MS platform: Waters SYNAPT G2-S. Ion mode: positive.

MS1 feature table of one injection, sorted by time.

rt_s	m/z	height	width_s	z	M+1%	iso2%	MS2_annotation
522	655.408	9.7e3	38	-	-	-
522	288.191	7.4e3	39	-	-	-
522	714.773	6.7e3	34	-	-	-
522	844.528	5.8e3	30	-	-	-
522	293.195	5.2e3	43	-	-	-
522	161.117	4.9e3	52	-	-	-
526	592.376	2.3e5	25	-	-	-
526	687.436	2.0e5	21	2	73	-
526	709.448	1.6e5	16	2	73	-
526	184.073	9.0e4	30	-	-	-
526	804.509	6.6e4	25	2	80	-
526	622.379	6.5e4	13	1	31	-
526	544.002	6.2e4	25	-	-	-
526	684.957	5.7e4	13	-	-	-
526	622.050	3.4e4	21	-	-	-
526	607.708	3.0e4	21	-	-	-
526	636.725	2.7e4	34	3	95	-
526	581.383	2.7e4	18	-	-	-
526	696.423	1.9e4	16	-	-	-
526	813.513	1.6e4	48	-	-	-
526	579.350	1.3e4	16	-	-	-
526	700.098	8.7e3	34	3	131	-
526	266.178	5.5e3	25	-	-	-
526	719.474	5.5e3	68	-	-	-
526	115.112	4.5e3	21	-	-	-
531	643.409	2.2e5	14	-	-	-
531	665.422	2.1e5	21	2	68	-
531	548.350	1.8e5	14	-	-	-
531	760.482	1.0e5	21	2	81	-
531	782.496	6.2e4	21	-	-	-
531	578.023	4.8e4	14	3	147	-
531	592.699	4.7e4	21	3	95	-
531	654.428	3.8e4	14	-	-	-
531	758.003	3.2e4	14	-	-	-
531	749.489	2.5e4	27	-	-	-
531	641.396	2.1e4	43	3	91	-
531	656.072	2.1e4	21	3	121	-
531	674.413	2.0e4	30	-	-	-
531	591.377	1.8e4	16	-	-	-
531	159.138	1.7e4	66	-	-	-
531	670.747	1.5e4	27	3	111	-
531	667.422	1.5e4	96	-	-	-
531	719.440	7.9e3	25	3	88	-
531	756.477	6.5e3	30	-	-	-
531	249.169	6.3e3	69	-	-	-
535	496.337	5.9e6	18	-	-	-	LPC 16:0, C24H50NO7P [M+H]+
535	621.396	1.3e5	13	2	65	-
535	716.456	1.1e5	18	2	76	-
535	738.469	9.6e4	21	-	-	-
535	104.107	6.9e4	25	-	-	-
535	833.530	4.4e4	13	1	52	-
535	713.977	4.1e4	18	-	-	-
535	736.492	3.1e4	25	-	-	-
535	705.463	2.7e4	18	-	-	-
535	629.384	2.5e4	25	1	52	-
535	639.743	7.7e3	27	-	-	-
540	694.443	1.6e5	18	2	72	-
540	789.503	6.2e4	14	2	85	-
540	691.965	5.0e4	14	-	-	-
540	811.515	4.5e4	27	-	-	-
540	600.386	4.0e4	18	-	-	-
540	597.372	3.7e4	27	-	-	-
540	612.046	3.0e4	23	3	105	-
540	702.932	2.7e4	18	-	-	-
540	787.524	2.0e4	27	-	-	-
540	626.721	2.0e4	18	3	95	-
540	690.094	8.0e3	43	-	-	-
543	522.353	1.2e6	14	-	-	-	LPC 18:1, C26H52NO7P [M+H]+
543	544.334	1.7e5	18	-	-	-
543	672.430	1.4e5	18	-	-	-
543	650.417	1.4e5	13	2	70	-
543	577.370	1.2e5	21	-	-	-
543	745.476	8.4e4	18	2	77	-
543	767.489	7.5e4	18	-	-	-
543	658.405	3.0e4	25	1	66	-
543	681.418	2.2e4	21	-	-	-
543	775.476	2.0e4	21	-	-	-
543	646.068	1.8e4	21	3	134	-
543	675.416	1.8e4	82	3	84	-
543	660.744	1.6e4	27	-	-	-
543	637.385	1.5e4	44	-	-	-
543	669.407	1.1e4	43	-	-	-
543	709.776	8.2e3	21	-	-	-
543	694.765	7.9e3	30	3	117	-
543	564.348	7.6e3	18	-	-	-
549	723.463	1.0e5	13	-	-	-
549	629.406	4.0e4	13	-	-	-
549	818.523	3.9e4	21	1	47	-
549	616.718	2.5e4	16	-	-	-
549	631.393	2.2e4	21	-	-	-
549	731.952	2.1e4	16	-	-	-
549	680.090	1.4e4	30	-	-	-
549	103.075	7.7e3	73	-	-	-
552	727.456	2.1e5	13	1	38	-
552	772.486	1.5e5	18	1	28	-
552	606.391	8.8e4	18	-	-	-
552	816.513	8.7e4	13	1	30	-
552	679.437	8.4e4	16	-	-	-
552	774.496	5.5e4	27	-	-	-
552	796.510	4.0e4	18	1	59	-
552	587.367	2.3e4	18	-	-	-
552	602.377	2.2e4	21	-	-	-
552	794.028	1.5e4	30	-	-	-
552	651.074	1.4e4	34	-	-	-
552	782.985	1.4e4	38	-	-	-
552	669.419	1.3e4	69	-	-	-
552	665.748	1.2e4	35	-	-	-
552	649.417	1.1e4	30	-	-	-
556	639.404	9.3e5	16	1	33	7
556	683.430	3.7e5	16	1	35	-
556	596.382	3.2e5	21	-	-	-
556	657.424	6.9e4	13	-	-	-
556	752.483	5.1e4	18	-	-	-
556	847.542	2.0e4	34	1	52	-
556	687.925	1.7e4	25	2	99	-
561	635.411	5.8e4	22	-	-	-
561	730.470	5.0e4	18	-	-	-
561	621.386	2.0e4	30	-	-	-
561	643.899	1.4e4	23	-	-	-
561	714.448	1.4e4	25	-	-	-
561	665.912	1.2e4	27	-	-	-
561	177.112	1.1e4	86	-	-	-
561	743.797	6.0e3	30	-	-	-
565	708.456	4.9e4	18	-	-	-
565	781.498	3.3e4	44	1	80	-
565	803.513	2.7e4	25	2	70	-
565	133.086	1.9e4	95	-	-	-
565	812.506	1.8e4	22	-	-	-
565	738.958	1.4e4	52	-	-	-
565	191.127	1.2e4	78	-	-	-
565	147.101	1.2e4	78	-	-	-
565	670.418	1.1e4	74	-	-	-
565	633.389	7.4e3	30	-	-	-
570	759.489	3.1e4	25	-	-	-
570	786.494	2.3e4	39	-	-	-
570	704.441	2.2e4	48	2	43	-
570	651.399	1.9e4	52	-	-	-
570	719.455	1.8e4	52	-	-	-
570	666.405	1.8e4	30	-	-	-
570	806.563	1.7e4	56	-	-	-
570	830.526	1.6e4	27	-	-	-
570	673.416	1.5e4	52	-	-	-
570	655.407	1.4e4	48	3	66	-
570	720.443	1.4e4	22	-	-	-
570	647.398	1.2e4	48	-	-	-
570	809.518	1.1e4	51	-	-	-
570	760.582	1.0e4	25	-	-	-
570	817.503	8.9e3	35	-	-	-
570	806.519	8.2e3	39	-	-	-
570	638.398	8.0e3	27	-	-	-
570	722.959	7.7e3	74	-	-	-
570	715.951	7.5e3	65	-	-	-
574	808.579	3.5e4	22	1	46	-
574	737.475	3.4e4	22	-	-	-
574	797.494	2.8e4	44	1	78	-
574	745.468	2.8e4	44	-	-	-
574	746.466	2.8e4	21	1	72	72
574	739.453	2.7e4	30	1	63	87
574	777.486	2.6e4	25	-	-	-
574	717.445	2.3e4	57	-	-	-
574	756.473	2.2e4	53	2	54	-
574	806.502	2.2e4	30	1	74	-
574	757.481	2.1e4	34	-	-	-
574	785.489	2.1e4	51	2	55	-
574	683.421	2.1e4	30	1	53	101
574	818.515	2.0e4	34	2	53	-
574	691.431	2.0e4	25	-	-	-
574	844.530	2.0e4	23	-	-	-
574	833.525	1.9e4	34	2	69	-
574	718.446	1.8e4	69	-	-	-
574	729.451	1.7e4	60	-	-	-
574	798.494	1.7e4	34	-	-	-
574	727.445	1.7e4	25	-	-	-
574	763.471	1.7e4	44	-	-	-
574	690.423	1.6e4	44	-	-	-
574	794.490	1.6e4	65	-	-	-
574	650.408	1.5e4	34	-	-	-
574	723.951	1.5e4	53	-	-	-
574	660.410	1.5e4	34	-	-	-
574	773.476	1.4e4	44	-	-	-
574	708.946	1.3e4	57	-	-	-
574	707.435	1.3e4	39	-	-	-
574	767.978	1.3e4	35	-	-	-
574	745.966	1.2e4	48	-	-	-
574	737.868	1.1e4	22	-	-	-
574	796.999	1.0e4	51	-	-	-
574	745.058	9.9e3	48	-	-	-
574	746.870	9.9e3	34	-	-	-
574	771.981	9.3e3	30	-	-	-
574	725.956	9.2e3	39	-	-	-
574	793.902	8.9e3	30	-	-	-
574	796.006	8.8e3	69	-	-	-
579	782.565	9.1e4	35	1	47	-
579	761.477	2.9e4	48	-	-	-
579	753.468	2.9e4	51	1	71	82
579	695.425	2.7e4	43	-	-	-
579	720.452	2.6e4	39	-	-	-
579	721.446	2.5e4	35	1	34	-
579	759.470	2.5e4	48	-	-	-
579	762.473	2.4e4	39	1	66	85
579	835.520	2.4e4	34	-	-	-
579	788.496	2.3e4	30	2	49	-
579	821.521	2.3e4	48	-	-	-
579	787.497	2.3e4	51	-	-	-
579	737.467	2.3e4	57	-	-	-
579	712.440	2.3e4	64	2	48	-
579	711.447	2.3e4	35	2	44	-
579	733.456	2.3e4	30	-	-	-
579	792.504	2.2e4	39	1	75	53
579	705.440	2.2e4	39	2	66	-
579	822.516	2.2e4	51	-	-	-
579	769.487	2.2e4	43	2	58	-
579	810.516	2.1e4	48	-	-	-
579	803.499	2.1e4	44	-	-	-
579	679.426	2.1e4	48	-	-	-
579	758.477	2.1e4	64	-	-	-
579	749.469	2.0e4	51	2	47	-
579	802.506	2.0e4	43	2	52	-
579	795.510	2.0e4	30	-	-	-
579	784.495	2.0e4	55	2	51	-
579	780.484	2.0e4	22	-	-	-
579	751.461	1.9e4	43	-	-	-
579	750.466	1.9e4	57	-	-	-
579	732.455	1.9e4	35	-	-	-
579	837.522	1.9e4	48	1	63	-
579	726.449	1.9e4	43	-	-	-
579	697.434	1.9e4	57	-	-	-
579	748.482	1.9e4	65	-	-	-
579	752.471	1.8e4	46	2	74	-
579	702.435	1.8e4	34	-	-	-
579	791.490	1.8e4	39	-	-	-
579	740.472	1.8e4	44	-	-	-
579	843.532	1.8e4	34	-	-	-
579	682.429	1.8e4	53	-	-	-
579	812.497	1.7e4	53	-	-	-
579	845.532	1.7e4	53	1	79	-
579	744.481	1.7e4	55	2	62	-
579	700.438	1.6e4	55	2	59	-
579	681.431	1.6e4	51	-	-	-
579	692.427	1.6e4	69	1	54	-
579	790.488	1.6e4	57	-	-	-
579	686.419	1.5e4	34	-	-	-
579	699.440	1.5e4	78	-	-	-
579	814.518	1.5e4	52	-	-	-
579	756.461	1.5e4	30	-	-	-
579	677.421	1.5e4	52	-	-	-
579	774.480	1.5e4	51	2	69	-
579	750.662	1.4e4	39	-	-	-
579	636.392	1.4e4	27	-	-	-
579	809.498	1.4e4	48	-	-	-
579	730.449	1.3e4	39	2	104	-
579	738.131	1.2e4	48	-	-	-
579	645.402	1.2e4	48	-	-	-
579	773.992	1.2e4	44	-	-	-
579	768.272	1.2e4	39	-	-	-
579	787.894	1.2e4	42	-	-	-
579	653.406	1.2e4	126	-	-	-
579	751.978	1.1e4	51	-	-	-
579	654.408	1.1e4	26	-	-	-
579	771.075	1.1e4	18	-	-	-
579	709.839	1.1e4	30	-	-	-
579	796.305	1.0e4	42	-	-	-
579	644.397	1.0e4	60	-	-	-
579	727.958	9.8e3	44	-	-	-
579	757.809	9.6e3	48	-	-	-
579	648.399	9.4e3	47	-	-	-
579	706.835	9.3e3	30	-	-	-
579	705.099	9.3e3	27	-	-	-
579	707.034	8.9e3	30	-	-	-
579	714.112	8.6e3	52	3	185	-
579	719.775	8.3e3	39	-	-	-
579	763.807	8.3e3	35	-	-	-
579	762.810	8.2e3	44	-	-	-
579	710.944	8.1e3	56	-	-	-
583	369.350	5.5e4	18	-	-	-
583	804.546	4.0e4	34	1	49	-
583	826.517	2.5e4	25	-	-	-
583	841.523	2.4e4	34	-	-	-
583	779.488	2.4e4	30	-	-	-
583	799.506	2.2e4	39	-	-	-
583	800.499	2.2e4	60	2	61	-
583	766.490	2.2e4	35	-	-	-
583	778.490	2.1e4	35	-	-	-
583	791.500	2.1e4	39	-	-	-
583	847.531	2.0e4	26	1	77	91
583	698.434	1.9e4	47	-	-	-
583	819.512	1.8e4	39	-	-	-
583	825.522	1.8e4	51	2	68	-
583	735.459	1.8e4	76	-	-	-
583	789.491	1.8e4	39	-	-	-
583	689.429	1.7e4	64	-	-	-
583	701.433	1.5e4	55	-	-	-
583	647.405	1.2e4	43	-	-	-
583	736.451	1.2e4	56	-	-	-
583	753.662	1.2e4	39	-	-	-
583	769.888	1.1e4	30	-	-	-
583	733.054	1.1e4	64	-	-	-
583	741.659	1.1e4	46	-	-	-
583	809.300	1.0e4	34	-	-	-
583	742.453	9.5e3	57	2	89	-
583	743.868	9.3e3	34	-	-	-
583	821.107	9.2e3	27	-	-	-
583	733.250	9.0e3	25	-	-	-
583	747.803	8.8e3	56	-	-	-
583	776.987	8.8e3	69	-	-	-
583	782.820	8.4e3	39	-	-	-
583	812.104	7.4e3	55	-	-	-
586	808.504	2.3e4	34	-	-	-
586	829.512	2.1e4	39	1	65	42
586	828.529	2.1e4	25	-	-	-
586	789.506	2.0e4	34	-	-	-
586	839.539	1.7e4	43	-	-	-
586	801.496	1.5e4	48	-	-	-
586	836.534	1.3e4	30	-	-	-
586	765.468	1.2e4	51	-	-	-
586	760.970	1.2e4	43	-	-	-
586	761.082	1.1e4	51	-	-	-
586	774.080	1.1e4	43	-	-	-
586	780.502	1.0e4	73	-	-	-
586	808.903	1.0e4	47	-	-	-
586	690.442	9.6e3	51	-	-	-
586	707.951	9.2e3	44	-	-	-
586	783.088	8.5e3	30	-	-	-
591	820.517	2.4e4	48	-	-	-
591	744.462	2.3e4	25	-	-	-
591	743.466	2.0e4	48	-	-	-
591	715.445	1.5e4	77	-	-	-
591	676.422	1.5e4	69	-	-	-
591	706.441	1.5e4	48	-	-	-
591	722.462	1.4e4	104	-	-	-
591	751.482	1.3e4	73	-	-	-
591	744.661	1.2e4	35	-	-	-
591	823.510	1.2e4	60	-	-	-
591	824.530	1.2e4	86	-	-	-
591	713.456	1.2e4	60	-	-	-
591	663.409	1.1e4	57	-	-	-
591	773.679	1.1e4	26	-	-	-
591	744.860	1.0e4	26	-	-	-
591	686.930	1.0e4	56	2	134	-
591	736.054	9.5e3	47	-	-	-
591	794.694	9.2e3	35	-	-	-
591	790.699	9.1e3	38	-	-	-
591	790.299	8.5e3	47	-	-	-
595	734.464	1.8e4	53	2	51	-
595	696.438	1.4e4	89	-	-	-
595	705.448	1.4e4	47	-	-	-
595	747.661	1.3e4	39	-	-	-
595	759.978	1.1e4	25	-	-	-
595	734.866	1.1e4	30	-	-	-
595	773.879	1.1e4	30	-	-	-
595	770.981	1.1e4	30	-	-	-
595	765.077	9.6e3	25	-	-	-
595	764.083	9.3e3	60	-	-	-
595	726.059	8.7e3	34	-	-	-
595	725.861	8.7e3	30	-	-	-
595	718.246	8.6e3	30	-	-	-
595	808.008	8.2e3	30	-	-	-
595	763.885	8.2e3	50	-	-	-
600	793.500	1.5e4	43	-	-	-
600	765.487	1.1e4	42	-	-	-
600	698.447	9.7e3	25	-	-	-
600	721.462	8.8e3	33	-	-	-
600	737.670	7.7e3	26	-	-	-
604	746.473	1.7e4	21	-	-	-
604	814.509	1.3e4	69	-	-	-
604	745.479	1.2e4	50	-	-	-
604	736.477	1.0e4	76	-	-	-
604	736.968	9.0e3	39	-	-	-
604	737.962	8.4e3	16	-	-	-
604	784.300	8.0e3	21	-	-	-
604	759.073	7.8e3	80	-	-	-
604	755.278	5.9e3	42	-	-	-
609	762.490	1.4e4	38	-	-	-
609	694.434	1.1e4	38	-	-	-
609	738.657	1.1e4	77	-	-	-
609	728.863	9.2e3	17	-	-	-
609	757.885	8.7e3	29	-	-	-
609	766.689	8.6e3	21	-	-	-
609	778.990	7.8e3	21	-	-	-
609	724.116	7.3e3	42	-	-	-
609	749.278	7.2e3	21	-	-	-
609	792.492	7.1e3	85	-	-	-
609	749.076	6.9e3	17	-	-	-
609	800.008	6.8e3	21	-	-	-
609	712.044	6.3e3	21	-	-	-
609	749.671	6.2e3	26	-	-	-
609	786.508	6.1e3	64	-	-	-
613	784.579	1.8e4	25	-	-	-
613	779.480	1.2e4	25	-	-	-
613	788.292	8.9e3	29	-	-	-
613	683.432	8.7e3	21	-	-	-
613	755.488	7.2e3	42	-	-	-
616	758.565	1.5e5	29	1	45	12	C42H81NO8P+
616	780.547	1.3e5	24	1	41	-
616	796.518	3.8e4	42	1	49	31
616	721.473	9.3e3	29	-	-	-
616	723.464	5.7e3	42	-	-	-
616	752.670	4.3e3	21	-	-	-
621	777.500	9.0e3	33	-	-	-
621	802.516	8.5e3	33	-	-	-
